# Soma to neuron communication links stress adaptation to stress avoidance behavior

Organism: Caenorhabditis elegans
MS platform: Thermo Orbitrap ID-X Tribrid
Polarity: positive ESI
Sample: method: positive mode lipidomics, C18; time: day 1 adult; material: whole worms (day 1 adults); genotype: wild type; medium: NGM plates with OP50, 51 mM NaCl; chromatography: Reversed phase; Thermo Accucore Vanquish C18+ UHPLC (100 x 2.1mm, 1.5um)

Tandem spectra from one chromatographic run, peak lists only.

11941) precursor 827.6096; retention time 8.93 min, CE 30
<peaks>
146.9816;0.33
184.0732;1.00
185.0775;0.11
340.3298;0.04
497.9947;0.05
519.0361;0.05
623.5034;0.07
645.4870;0.28
736.0070;0.05
769.4779;0.13
</peaks>

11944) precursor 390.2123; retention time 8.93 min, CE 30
<peaks>
90.9588;0.14
149.0229;1.00
167.0341;0.18
272.7056;0.14
</peaks>

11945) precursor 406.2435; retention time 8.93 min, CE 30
<peaks>
51.7577;1.00
60.4641;0.93
252.3997;0.90
286.2798;0.90
</peaks>

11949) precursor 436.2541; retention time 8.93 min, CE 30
<peaks>
51.0341;0.89
65.9415;1.00
67.9290;0.91
217.0606;0.87
332.8039;0.96
</peaks>

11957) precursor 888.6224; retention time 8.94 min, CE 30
<peaks>
126.5955;0.06
165.4444;0.06
184.0734;1.00
187.7021;0.06
716.1823;0.06
830.5491;0.07
</peaks>

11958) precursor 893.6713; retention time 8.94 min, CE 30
<peaks>
100.9486;0.79
184.0739;1.00
219.0861;0.78
258.7760;0.82
538.6055;0.76
650.3347;0.95
653.8887;0.79
</peaks>

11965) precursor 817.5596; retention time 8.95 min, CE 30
<peaks>
86.0964;0.04
184.0732;1.00
</peaks>

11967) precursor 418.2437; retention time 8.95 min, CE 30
<peaks>
51.7881;0.79
77.8406;0.81
95.8661;0.79
100.2992;1.00
124.8968;0.89
132.4911;0.76
243.5499;0.83
403.2655;0.84
</peaks>

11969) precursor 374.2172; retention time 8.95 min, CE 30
<peaks>
59.2818;0.50
69.1669;0.57
75.5608;0.52
76.6542;0.51
85.8126;0.52
90.4950;0.48
104.1801;0.53
169.0853;1.00
</peaks>

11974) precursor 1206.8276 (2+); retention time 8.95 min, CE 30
<peaks>
184.0739;1.00
409.0304;0.22
905.8248;0.28
</peaks>

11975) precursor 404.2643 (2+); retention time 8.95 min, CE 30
<peaks>
88.1117;1.00
111.9064;0.77
121.5405;0.60
252.1497;0.74
367.6147;0.74
635.3078;0.68
</peaks>

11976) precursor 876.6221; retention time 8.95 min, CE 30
<peaks>
116.8511;0.07
184.0732;1.00
394.8238;0.05
457.7788;0.05
818.5764;0.08
850.9996;0.05
</peaks>

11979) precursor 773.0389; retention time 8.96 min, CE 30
<peaks>
84.0807;0.10
123.1173;0.13
146.9824;0.12
184.0731;1.00
185.0763;0.13
186.0787;0.21
202.0509;0.09
353.3023;0.15
760.8094;0.09
</peaks>

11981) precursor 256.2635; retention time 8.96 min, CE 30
<peaks>
60.8565;0.17
64.0129;0.17
83.8624;0.19
111.0438;0.22
116.5009;0.24
143.4709;0.19
221.4072;0.21
256.2638;1.00
</peaks>

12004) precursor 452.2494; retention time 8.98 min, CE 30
<peaks>
55.3673;0.71
58.1651;0.75
89.0597;1.00
116.5310;0.72
154.7063;0.83
295.0050;0.77
</peaks>

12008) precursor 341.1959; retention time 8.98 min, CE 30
<peaks>
50.4018;0.84
59.8885;0.86
84.7608;0.91
119.8215;0.90
129.6009;0.85
185.4316;1.00
</peaks>

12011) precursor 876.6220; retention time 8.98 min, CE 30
<peaks>
92.4664;0.08
129.7267;0.08
184.0732;1.00
322.5062;0.07
410.4420;0.09
813.3688;0.09
</peaks>

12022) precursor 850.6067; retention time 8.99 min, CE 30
<peaks>
184.0523;0.05
184.0732;1.00
792.5537;0.06
</peaks>

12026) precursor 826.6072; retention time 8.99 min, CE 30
<peaks>
146.9811;0.04
184.0731;1.00
643.4684;0.06
</peaks>

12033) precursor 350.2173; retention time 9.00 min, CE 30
<peaks>
53.7545;0.84
54.1225;0.88
58.1780;0.78
71.9709;0.86
111.6998;1.00
219.9835;0.88
234.8185;0.89
</peaks>

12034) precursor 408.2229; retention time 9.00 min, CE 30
<peaks>
52.7622;0.85
53.8620;0.93
56.7393;0.82
64.5397;0.94
66.1050;0.94
71.9320;0.90
80.2414;1.00
392.9362;0.94
</peaks>

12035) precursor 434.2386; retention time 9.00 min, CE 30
<peaks>
57.2183;0.91
62.3534;0.84
69.8062;0.89
114.3854;0.84
117.1191;1.00
</peaks>

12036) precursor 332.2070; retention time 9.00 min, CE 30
<peaks>
55.2285;1.00
58.9909;0.89
63.6418;0.86
148.9588;0.84
283.6003;0.85
</peaks>

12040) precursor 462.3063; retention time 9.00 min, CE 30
<peaks>
70.3329;0.85
88.1124;0.88
138.2448;0.85
150.1657;0.87
196.1576;1.00
</peaks>

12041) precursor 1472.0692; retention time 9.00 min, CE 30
<peaks>
184.0732;1.00
322.1015;0.06
359.0569;0.06
359.8585;0.05
374.1187;0.06
539.7913;0.05
</peaks>

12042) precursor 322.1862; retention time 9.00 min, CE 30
<peaks>
67.6010;0.76
70.1942;0.78
97.6077;0.83
105.0817;0.80
183.0348;0.86
230.7029;1.00
267.2253;0.92
</peaks>

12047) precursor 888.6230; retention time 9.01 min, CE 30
<peaks>
93.4021;0.29
115.9405;0.30
184.0733;1.00
294.2454;0.28
413.6480;0.29
</peaks>

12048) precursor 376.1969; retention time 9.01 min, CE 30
<peaks>
57.9353;0.56
88.1123;1.00
99.0435;0.73
107.1194;0.64
131.8947;0.57
165.0933;0.59
183.7801;0.63
198.7844;0.57
209.1675;0.56
</peaks>

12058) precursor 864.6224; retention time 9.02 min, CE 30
<peaks>
184.0521;0.04
184.0732;1.00
806.5707;0.07
</peaks>

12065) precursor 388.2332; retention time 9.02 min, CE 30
<peaks>
52.9240;0.43
88.1123;1.00
104.2577;0.40
142.2131;0.44
</peaks>

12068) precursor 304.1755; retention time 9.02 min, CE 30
<peaks>
57.8577;0.90
64.4257;0.91
64.5431;0.90
70.3532;0.79
72.8305;0.96
110.7084;0.83
113.2874;0.89
181.6758;0.94
225.7569;0.87
286.9286;1.00
</peaks>

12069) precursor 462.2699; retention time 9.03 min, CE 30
<peaks>
55.0026;0.73
59.9968;0.77
80.1151;0.75
88.1115;0.76
97.0642;1.00
147.9811;0.87
168.8312;0.73
</peaks>

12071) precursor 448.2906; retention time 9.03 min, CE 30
<peaks>
54.3355;0.38
67.8354;0.33
87.7394;0.33
88.1120;1.00
230.7492;0.36
257.5500;0.40
282.4062;0.34
301.1118;0.37
</peaks>

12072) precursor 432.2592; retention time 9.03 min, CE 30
<peaks>
61.9831;0.36
79.8778;0.38
88.1122;1.00
104.0869;0.34
200.9154;0.32
343.1363;0.38
</peaks>

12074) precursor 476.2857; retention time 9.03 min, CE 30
<peaks>
53.0389;0.74
88.1127;0.82
98.9689;0.77
117.1257;0.93
127.1640;0.74
129.8864;0.73
375.2964;0.76
404.7302;1.00
</peaks>

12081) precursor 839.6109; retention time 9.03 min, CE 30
<peaks>
146.9819;0.25
184.0733;1.00
185.0776;0.14
535.6871;0.08
635.5093;0.11
657.4864;0.45
734.9779;0.07
781.4823;0.09
</peaks>

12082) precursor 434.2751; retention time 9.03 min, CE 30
<peaks>
66.0334;1.00
67.9305;0.99
67.9795;0.95
159.8236;0.93
178.7844;0.98
195.7817;0.90
</peaks>

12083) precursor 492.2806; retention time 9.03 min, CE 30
<peaks>
99.1108;0.93
167.0223;1.00
212.1902;0.86
397.0631;0.94
</peaks>

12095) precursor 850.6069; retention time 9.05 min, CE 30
<peaks>
146.9818;0.07
184.0732;1.00
269.0252;0.04
360.0561;0.04
431.5067;0.05
497.0753;0.04
572.3939;0.04
669.4895;0.10
794.5659;0.06
</peaks>

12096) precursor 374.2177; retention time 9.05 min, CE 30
<peaks>
88.1126;0.97
136.8332;0.95
231.7819;0.99
371.6637;1.00
</peaks>

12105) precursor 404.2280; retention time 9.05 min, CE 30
<peaks>
88.1119;1.00
125.0586;0.62
133.1030;0.64
141.8537;0.67
287.3235;0.67
310.7205;0.67
317.1776;0.71
</peaks>

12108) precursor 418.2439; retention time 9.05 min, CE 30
<peaks>
66.6024;0.81
88.1116;1.00
94.6330;0.80
119.2540;0.70
193.0847;0.69
</peaks>

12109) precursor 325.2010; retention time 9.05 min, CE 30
<peaks>
52.8536;1.00
55.4385;0.97
68.5969;1.00
102.8925;0.86
111.1796;0.97
</peaks>

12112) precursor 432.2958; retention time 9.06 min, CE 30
<peaks>
83.9072;0.67
88.1119;1.00
243.2376;0.69
306.3752;0.75
</peaks>

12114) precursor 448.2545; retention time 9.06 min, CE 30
<peaks>
86.9981;0.39
88.1120;1.00
146.8922;0.48
165.0623;0.37
439.2957;0.44
</peaks>

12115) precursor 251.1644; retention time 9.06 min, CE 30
<peaks>
53.9924;1.00
58.2185;0.94
76.6397;0.89
93.1251;1.00
97.5672;0.96
219.7390;0.98
</peaks>

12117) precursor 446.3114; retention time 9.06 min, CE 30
<peaks>
60.2838;0.42
62.1212;0.40
88.1119;1.00
95.0119;0.39
121.2386;0.42
121.9892;0.44
291.3902;0.47
</peaks>

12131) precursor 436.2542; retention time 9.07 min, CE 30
<peaks>
59.0093;0.38
149.0236;1.00
167.0347;0.43
178.0456;0.40
312.3713;0.50
</peaks>

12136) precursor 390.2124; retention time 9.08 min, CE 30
<peaks>
57.0696;0.22
149.0228;1.00
167.0344;0.16
208.0284;0.15
</peaks>

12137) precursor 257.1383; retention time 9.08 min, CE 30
<peaks>
219.6841;1.00
</peaks>

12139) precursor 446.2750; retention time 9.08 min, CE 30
<peaks>
55.1989;0.84
88.1117;1.00
114.8911;0.81
120.0709;0.75
167.7423;0.73
233.5932;0.76
</peaks>

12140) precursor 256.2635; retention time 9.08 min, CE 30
<peaks>
68.6685;0.20
101.9789;0.19
193.1220;0.20
256.2623;1.00
</peaks>

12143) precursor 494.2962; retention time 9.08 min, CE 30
<peaks>
57.7252;0.73
64.4351;1.00
127.9642;0.78
162.5155;0.71
190.5402;0.75
396.5276;0.92
</peaks>

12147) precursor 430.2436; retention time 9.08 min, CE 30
<peaks>
61.0438;0.73
71.9569;0.72
78.8714;0.80
88.1121;1.00
103.8663;0.81
</peaks>

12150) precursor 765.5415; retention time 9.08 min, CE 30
<peaks>
102.0545;0.34
170.0570;0.43
184.0738;0.94
270.7195;0.27
489.3684;0.25
597.4874;1.00
607.3719;0.26
</peaks>

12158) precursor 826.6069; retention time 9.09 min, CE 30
<peaks>
184.0732;1.00
768.5605;0.06
</peaks>

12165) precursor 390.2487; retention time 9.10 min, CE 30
<peaks>
71.0855;0.17
149.0232;1.00
167.0341;0.18
342.7280;0.14
</peaks>

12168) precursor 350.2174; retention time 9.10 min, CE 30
<peaks>
69.6556;0.85
87.6117;0.94
111.2199;1.00
144.7338;0.74
176.0710;0.90
271.4940;0.76
</peaks>

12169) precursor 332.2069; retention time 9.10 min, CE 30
<peaks>
50.5622;0.80
52.6870;1.00
69.2720;0.78
93.8826;0.82
98.1357;0.78
133.7543;0.75
</peaks>

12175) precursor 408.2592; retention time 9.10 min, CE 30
<peaks>
64.8527;0.86
188.4544;0.81
330.9488;1.00
</peaks>
